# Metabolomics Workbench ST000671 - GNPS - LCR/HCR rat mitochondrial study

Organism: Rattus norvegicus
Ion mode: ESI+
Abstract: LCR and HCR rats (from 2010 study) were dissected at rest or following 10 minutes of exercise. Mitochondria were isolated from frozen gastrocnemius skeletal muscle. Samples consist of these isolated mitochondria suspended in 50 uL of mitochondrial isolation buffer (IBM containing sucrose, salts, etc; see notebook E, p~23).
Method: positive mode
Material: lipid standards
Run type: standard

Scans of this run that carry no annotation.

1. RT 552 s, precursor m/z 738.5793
abundant [over 50%]: [738.571]
less abundant [15 to 50%]: [580.536,680.621]
low abundance [up to 15%]: [80.950,680.608]

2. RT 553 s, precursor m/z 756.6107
abundant [over 50%]: [756.604]
less abundant [15 to 50%]: [337.242,696.587]
low abundance [up to 15%]: [100.113,397.301,416.312,636.533]

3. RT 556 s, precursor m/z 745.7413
abundant [over 50%]: [745.752]
less abundant [15 to 50%]: [88.077,88.113]
low abundance [up to 15%]: [679.611]

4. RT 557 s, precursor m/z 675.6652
abundant [over 50%]: [640.628]
less abundant [15 to 50%]: [360.352,675.665]
low abundance [up to 15%]: [658.638]

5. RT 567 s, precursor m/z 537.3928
abundant [over 50%]: [537.395]
low abundance [up to 15%]: [147.068,281.049,282.048,416.034]

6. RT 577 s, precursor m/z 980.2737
abundant [over 50%]: [980.277]
less abundant [15 to 50%]: [963.727]
low abundance [up to 15%]: [207.031,221.084,281.052,291.230,295.102,341.017,355.071,369.121,415.034,429.089,503.105,655.493,963.249]

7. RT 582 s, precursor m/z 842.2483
abundant [over 50%]: [281.050,356.061,371.119,445.117,720.029]
less abundant [15 to 50%]: [223.070,355.082,357.071,503.101]
low abundance [up to 15%]: [355.070]

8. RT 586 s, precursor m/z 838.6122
abundant [over 50%]: [761.500,773.542,791.553]
less abundant [15 to 50%]: [533.754]
low abundance [up to 15%]: [521.259,613.884]

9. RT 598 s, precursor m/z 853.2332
abundant [over 50%]: [853.231]
less abundant [15 to 50%]: [548.775,549.780,612.885]
low abundance [up to 15%]: [547.758,550.789,613.894]

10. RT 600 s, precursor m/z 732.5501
abundant [over 50%]: [732.547]
low abundance [up to 15%]: [547.352]

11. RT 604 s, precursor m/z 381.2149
abundant [over 50%]: [260.954,320.939]
less abundant [15 to 50%]: [238.929,320.880,321.004,362.908]
low abundance [up to 15%]: [89.119,103.129,218.951,302.923]

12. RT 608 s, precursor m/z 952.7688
abundant [over 50%]: [845.540,952.771]
less abundant [15 to 50%]: [621.292,935.709]
low abundance [up to 15%]: [355.070,371.092,429.080,875.602,905.610]
